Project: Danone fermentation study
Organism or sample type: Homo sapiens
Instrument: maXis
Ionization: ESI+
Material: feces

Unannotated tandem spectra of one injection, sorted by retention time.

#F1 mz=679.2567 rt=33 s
m_z: [243.0952,337.1044,338.1196,365.1389,366.1425]
height: [0.04,0.66,0.05,1.00,0.31]

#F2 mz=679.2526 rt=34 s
m_z: [259.8867,337.1060,338.1088,365.1364,366.1424]
height: [0.05,0.45,0.11,1.00,0.25]

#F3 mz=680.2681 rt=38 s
m_z: [337.1026,338.1091,365.1374,366.1393]
height: [0.52,0.13,1.00,0.25]

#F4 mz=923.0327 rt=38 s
m_z: [211.9430,212.9175,236.9586,238.9501,245.9393,247.9335,250.9093,299.9255,319.9390,321.9261,339.9387,341.9415,433.9102,433.9399,451.9494,453.9488,454.9326,523.9660,543.9631,545.9531,563.9615,565.9618,657.9692,677.9761,678.9718,789.9883,790.9955,791.9749]
height: [0.05,0.05,0.06,0.07,0.09,0.20,0.10,0.08,0.07,0.22,0.05,0.09,0.05,0.14,0.10,0.19,0.09,0.05,0.09,0.10,0.08,0.31,0.05,0.68,0.11,1.00,0.19,0.06]

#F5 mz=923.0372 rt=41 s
m_z: [166.9529,185.9500,229.9224,246.9248,247.9321,248.9103,250.9191,256.9703,288.0052,299.9286,320.9133,321.9315,340.9288,341.9424,431.9488,433.9443,453.9487,543.9709,545.9526,563.9785,565.9658,657.9676,677.9745,678.9697,695.9774,789.9874,790.9918,828.8553]
height: [0.07,0.09,0.18,0.07,0.28,0.10,0.10,0.07,0.08,0.11,0.05,0.18,0.06,0.10,0.18,0.15,0.11,0.11,0.08,0.08,0.33,0.13,0.93,0.15,0.07,1.00,0.16,0.06]

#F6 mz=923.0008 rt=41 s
m_z: [175.9872,229.9205,232.9238,238.9544,245.9346,246.9204,247.9307,250.9104,299.9222,319.9344,321.9276,339.9398,433.9393,453.9554,523.9496,545.9542,563.9551,565.9614,655.9741,657.9644,675.9795,677.9749,678.9684,789.9906,790.9909,807.9960,921.3940,923.0103]
height: [0.07,0.05,0.05,0.06,0.09,0.03,0.11,0.06,0.04,0.07,0.14,0.04,0.09,0.07,0.04,0.09,0.05,0.17,0.04,0.09,0.03,0.50,0.04,0.57,0.06,0.04,0.03,1.00]

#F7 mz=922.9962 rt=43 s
m_z: [175.9890,227.9232,229.9206,247.9308,248.9163,250.9090,291.9326,299.9259,317.9466,319.9374,321.9269,339.9411,341.9357,342.9175,433.9368,453.9416,543.9655,545.9190,545.9453,545.9789,563.9708,565.9648,657.9747,677.9772,678.9715,789.9905,790.9888,807.9995]
height: [0.07,0.07,0.07,0.23,0.16,0.08,0.06,0.08,0.07,0.11,0.21,0.06,0.12,0.10,0.09,0.15,0.14,0.06,0.07,0.07,0.09,0.43,0.08,0.75,0.07,1.00,0.08,0.07]

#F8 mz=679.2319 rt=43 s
m_z: [337.1046,338.1121,365.1371,366.1375,367.1467]
height: [0.74,0.09,1.00,0.20,0.07]

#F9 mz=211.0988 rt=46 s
m_z: [105.0334,106.9255,123.0446,123.0838,127.0748,149.0327,149.0586,150.0618,173.0570,196.9955,206.9361]
height: [0.48,0.05,0.04,0.05,0.04,0.09,1.00,0.16,0.04,0.05,0.04]

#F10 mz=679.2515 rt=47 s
m_z: [337.1046,338.1048,365.1355,366.1427,367.1468]
height: [0.48,0.04,1.00,0.30,0.04]

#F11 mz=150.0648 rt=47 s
m_z: [77.0318,80.9927,83.0493,96.0519,99.0037,105.0336,106.0375,120.9816,124.0292,132.0023,150.0610]
height: [0.10,0.11,0.11,0.13,0.09,1.00,0.10,0.11,0.10,0.39,0.70]

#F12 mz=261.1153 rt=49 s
m_z: [82.0256,105.0282,113.0637,158.0131,160.9948,168.0347,168.9710,172.0432,211.9213]
height: [0.77,1.00,0.75,0.48,0.36,0.80,0.59,0.84,0.77]

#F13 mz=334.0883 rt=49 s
m_z: [105.0323,149.0596,150.0619]
height: [0.13,1.00,0.11]

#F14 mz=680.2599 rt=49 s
m_z: [337.1053,338.1061,365.1363,366.1373,367.1398]
height: [0.60,0.14,1.00,0.27,0.08]

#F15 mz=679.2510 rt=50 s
m_z: [337.1035,338.1095,339.1113,365.1354,366.1389]
height: [0.50,0.05,0.04,1.00,0.24]

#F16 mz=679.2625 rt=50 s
m_z: [337.1031,338.1099,365.1343,366.1347,367.1394]
height: [0.41,0.13,1.00,0.24,0.04]

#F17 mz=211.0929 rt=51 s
m_z: [105.0341,123.0324,149.0601,150.0662,177.0408,199.0447]
height: [0.49,0.06,1.00,0.17,0.04,0.04]

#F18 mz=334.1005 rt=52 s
m_z: [105.0353,149.0597,150.0634,179.0023,334.1004]
height: [0.06,1.00,0.20,0.04,0.14]

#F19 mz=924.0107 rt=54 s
m_z: [247.9304,565.9623,677.9774,789.9894,922.0098,924.0121]
height: [0.05,0.05,0.10,0.09,1.00,0.05]

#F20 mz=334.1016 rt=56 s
m_z: [105.0342,149.0603,150.0676,179.0057,197.0102,215.0240]
height: [0.16,1.00,0.07,0.04,0.06,0.07]

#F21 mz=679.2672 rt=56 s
m_z: [337.1039,338.1099,365.1361,366.1351]
height: [0.51,0.08,1.00,0.17]

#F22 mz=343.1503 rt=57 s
m_z: [105.0320,163.0503,163.0763,164.0776]
height: [0.21,0.06,1.00,0.12]

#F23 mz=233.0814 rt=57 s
m_z: [99.9853,100.9913,105.0315,107.0849,150.9320,160.9893,163.0761,174.2262,188.9241,191.0200,197.0145,201.1840,201.9239,205.0726,209.0662,211.0793,211.9380,213.9183,215.0223,217.9458,219.0156,219.0573,220.0335,233.0783]
height: [0.01,0.01,0.11,0.01,0.01,0.02,0.01,0.01,0.02,0.03,0.01,0.02,0.02,0.01,0.05,0.01,0.01,0.01,0.04,0.01,0.01,0.02,0.02,1.00]

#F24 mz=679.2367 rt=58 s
m_z: [337.1057,338.1034,365.1379,366.1399]
height: [0.59,0.06,1.00,0.36]

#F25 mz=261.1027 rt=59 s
m_z: [104.0686,172.0288,173.9395,179.8879,190.9638,201.0483,242.0026,244.1228,254.9475]
height: [0.63,0.56,1.00,0.85,0.56,0.80,0.41,0.46,0.49]

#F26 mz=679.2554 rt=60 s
m_z: [337.1046,338.1117,365.1373,366.1379]
height: [0.62,0.13,1.00,0.29]

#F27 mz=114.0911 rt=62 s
m_z: [90.9466,114.0911]
height: [0.10,1.00]

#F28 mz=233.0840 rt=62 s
m_z: [100.9921,105.0266,117.0002,120.9691,144.9908,149.0621,151.0685,160.9897,170.0013,176.9444,179.0009,189.0373,193.0382,197.0161,197.9887,209.0610,215.0196,220.0104]
height: [0.28,0.41,0.15,0.22,0.20,0.14,0.26,0.30,0.15,0.21,0.14,0.15,0.16,0.34,0.20,0.16,1.00,0.24]

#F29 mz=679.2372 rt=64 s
m_z: [337.1018,338.0999,365.1346,366.1424]
height: [0.49,0.11,1.00,0.27]

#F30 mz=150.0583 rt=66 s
m_z: [98.9934,105.0338,106.0147,106.0363,108.9867,127.0005,128.0200]
height: [0.13,1.00,0.14,0.40,0.10,0.10,0.13]

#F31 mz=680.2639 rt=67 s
m_z: [337.1043,338.1071,365.1364,366.1413]
height: [0.53,0.07,1.00,0.20]

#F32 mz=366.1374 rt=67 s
m_z: [105.0343,157.0027,172.9519,243.0982,254.8651,267.8853,308.8969,318.9024,319.1913,324.2298,327.1809,337.2104,343.0581,346.9956,348.0646,366.1396]
height: [0.05,0.05,0.04,0.08,0.05,0.07,0.04,0.05,0.05,0.04,0.05,0.08,0.04,0.04,0.06,1.00]

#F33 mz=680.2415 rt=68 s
m_z: [337.1039,338.1083,365.0282,365.1371,366.1371]
height: [0.50,0.11,0.05,1.00,0.17]

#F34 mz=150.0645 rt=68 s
m_z: [89.0626,105.0331,106.0327,108.9884,118.9878,150.0619]
height: [0.08,1.00,0.07,0.06,0.06,0.45]

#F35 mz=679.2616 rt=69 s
m_z: [337.1039,338.1099,339.1039,365.1332,366.1387,367.1509]
height: [0.57,0.13,0.04,1.00,0.15,0.04]

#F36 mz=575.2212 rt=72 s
m_z: [153.0542,197.0119,233.0797,261.1300,265.1534,266.8826,286.8300,300.9804,324.3196,337.1038,338.1028,339.1137,340.9290,342.2693,356.0069,362.8347,365.0462,365.1364,366.1388,384.9010,405.8231,408.8268,437.1574,437.2014,472.9358,515.1508,519.4936,526.5108]
height: [0.05,0.06,0.11,0.09,0.05,0.07,0.06,0.06,0.09,0.42,0.05,0.07,0.05,0.05,0.05,0.06,0.09,1.00,0.21,0.04,0.05,0.04,0.05,0.06,0.07,0.04,0.07,0.08]

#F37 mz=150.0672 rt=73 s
m_z: [99.0037,105.0330,114.0456,122.0150,132.0054,136.9937,140.9520]
height: [0.15,1.00,0.13,0.12,0.11,0.18,0.12]

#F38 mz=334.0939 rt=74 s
m_z: [105.0330,149.0595,150.0641,313.2015,334.0945]
height: [0.14,1.00,0.13,0.04,0.07]

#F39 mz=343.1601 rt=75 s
m_z: [105.0340,163.0744,164.0786]
height: [0.21,1.00,0.12]

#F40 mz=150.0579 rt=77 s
m_z: [77.0362,86.9924,105.0338,106.0372,132.0040]
height: [0.10,0.07,1.00,0.13,0.16]

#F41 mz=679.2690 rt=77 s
m_z: [337.0693,337.1057,338.1088,365.1346,366.0926,366.1386]
height: [0.08,0.44,0.11,1.00,0.04,0.29]

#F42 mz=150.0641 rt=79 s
m_z: [90.9770,95.0465,105.0343,106.0340,132.0080,150.0630]
height: [0.09,0.12,0.79,0.17,0.07,1.00]

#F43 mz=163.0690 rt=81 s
m_z: [105.0329,112.9911,128.0203,139.9840,150.9881]
height: [1.00,0.09,0.10,0.06,0.05]

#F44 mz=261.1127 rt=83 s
m_z: [75.0432,80.9462,81.0644,105.0322,143.1061,157.9603,161.1431,162.9834,171.0250,173.9172,190.0181,221.1153,222.0308,227.1203,254.8778]
height: [0.79,0.85,0.82,0.85,0.85,0.64,0.76,0.61,0.55,1.00,0.55,0.70,0.82,0.67,0.70]

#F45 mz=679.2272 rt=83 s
m_z: [315.0934,337.1040,338.1091,339.1164,365.1358,366.1396]
height: [0.04,0.54,0.13,0.05,1.00,0.17]

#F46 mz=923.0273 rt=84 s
m_z: [229.9189,232.9241,245.9386,247.9307,248.9174,249.9298,256.9650,277.9131,291.9336,299.9229,317.9409,319.9328,321.9308,406.3070,451.9445,453.9513,545.9685,563.9637,565.9641,566.9557,657.9762,675.9828,677.9705,678.9797,769.9921,789.9939,791.0040,923.0136]
height: [0.07,0.08,0.06,0.09,0.05,0.05,0.04,0.05,0.04,0.05,0.05,0.07,0.07,0.03,0.05,0.09,0.05,0.05,0.12,0.08,0.07,0.05,0.33,0.07,0.05,0.51,0.10,1.00]

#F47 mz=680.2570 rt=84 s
m_z: [337.1037,338.1080,365.1346,366.1418]
height: [0.46,0.07,1.00,0.15]

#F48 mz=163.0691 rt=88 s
m_z: [105.0348,135.9671]
height: [1.00,0.12]

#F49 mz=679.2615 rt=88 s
m_z: [243.0955,337.1038,338.1054,339.1140,365.1360,366.1399]
height: [0.04,0.61,0.12,0.04,1.00,0.34]

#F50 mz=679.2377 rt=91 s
m_z: [337.1053,338.1056,365.1371,366.1404]
height: [0.58,0.10,1.00,0.21]

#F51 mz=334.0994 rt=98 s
m_z: [105.0326,149.0182,149.0602,150.0624,151.0725,334.0978]
height: [0.17,0.05,1.00,0.18,0.05,0.13]
